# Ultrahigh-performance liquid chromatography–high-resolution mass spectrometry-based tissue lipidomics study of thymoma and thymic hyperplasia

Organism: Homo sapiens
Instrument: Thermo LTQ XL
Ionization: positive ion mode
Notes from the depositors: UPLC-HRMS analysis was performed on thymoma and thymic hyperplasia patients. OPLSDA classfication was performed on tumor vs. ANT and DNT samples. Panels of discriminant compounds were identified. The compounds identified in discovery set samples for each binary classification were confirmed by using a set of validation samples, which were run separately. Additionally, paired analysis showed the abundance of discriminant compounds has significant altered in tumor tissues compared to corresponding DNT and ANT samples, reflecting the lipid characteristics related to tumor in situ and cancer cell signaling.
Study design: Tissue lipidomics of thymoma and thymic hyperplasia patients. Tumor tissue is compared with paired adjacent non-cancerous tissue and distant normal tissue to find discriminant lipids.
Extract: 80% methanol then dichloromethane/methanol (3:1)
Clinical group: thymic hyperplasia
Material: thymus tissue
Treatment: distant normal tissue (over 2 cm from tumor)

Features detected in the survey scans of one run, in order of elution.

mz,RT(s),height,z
1147.988,75,1.1e4,1
364.342,75,1.1e4,-
966.116,75,9.4e3,-
688.369,76,4.0e4,1
563.580,76,2.9e4,1
458.305,76,2.6e4,-
1198.028,76,1.9e4,1
879.612,76,1.5e4,2
901.626,76,1.3e4,2
923.642,76,1.1e4,2
386.326,76,8.9e3,-
469.387,76,8.5e3,-
455.269,76,8.0e3,-
618.317,76,7.6e3,-
453.441,77,2.4e4,1
354.409,77,1.7e4,-
914.757,77,1.5e4,-
284.295,77,4.9e4,1
296.295,77,4.0e4,-
589.566,77,3.5e4,1
546.436,77,3.0e4,1
566.407,77,2.5e4,-
857.596,77,1.6e4,2
577.744,77,1.4e4,3
472.357,77,1.2e4,-
384.357,77,1.1e4,-
508.376,77,1.1e4,-
592.418,77,1.0e4,3
563.403,77,1.0e4,3
491.339,77,8.8e3,-
443.351,77,8.3e3,-
438.240,77,7.7e3,-
563.530,78,2.1e4,-
444.362,78,1.2e4,-
308.295,79,2.7e4,1
461.362,79,1.0e4,-
334.310,80,1.7e4,-
835.585,80,1.6e4,2
563.068,80,1.1e4,-
474.312,80,1.0e4,-
791.561,81,3.7e4,2
813.572,81,2.3e4,2
282.273,81,1.4e4,-
548.394,81,1.1e4,3
631.609,81,8.3e3,-
769.547,82,4.5e4,2
316.309,82,4.3e4,2
533.717,82,1.3e4,3
446.375,82,9.3e3,-
519.377,82,7.9e3,-
467.457,83,4.6e4,1
356.280,83,1.8e4,1
747.534,84,4.7e4,2
408.383,84,2.1e4,-
286.253,84,1.2e4,-
409.331,85,5.8e4,1
426.357,85,9.4e3,-
725.521,86,5.3e4,2
162.113,86,1.4e4,-
519.041,86,8.5e3,-
100.112,86,8.3e3,-
703.508,87,6.4e4,2
139.123,87,1.5e4,-
114.091,87,8.4e3,-
681.495,89,6.6e4,2
170.066,89,4.4e4,-
744.432,89,1.2e4,1
716.400,90,1.3e4,1
566.386,90,9.0e3,1
659.482,92,5.7e4,2
436.342,92,1.9e4,1
790.558,92,1.1e4,-
637.468,93,4.9e4,2
328.321,93,7.8e3,-
324.326,94,2.4e4,1
172.133,94,8.7e3,-
615.455,95,3.5e4,2
439.425,95,1.3e4,1
621.630,95,9.3e3,1
368.247,96,8.6e3,-
593.442,97,1.8e4,2
512.394,97,1.7e4,1
549.408,98,2.4e4,1
647.644,99,3.5e4,1
710.643,99,1.5e4,1
641.595,99,1.2e4,1
306.277,99,9.2e3,-
332.293,100,5.8e4,1
301.322,100,5.4e4,1
394.262,100,1.7e4,1
384.337,100,8.3e3,-
571.429,101,1.8e4,2
198.248,101,1.0e4,-
105.042,101,9.9e3,-
200.121,101,8.0e3,-
413.265,101,7.4e3,-
592.586,102,5.1e4,-
310.318,102,2.1e4,-
310.320,102,1.2e4,-
1080.796,102,9.8e3,1
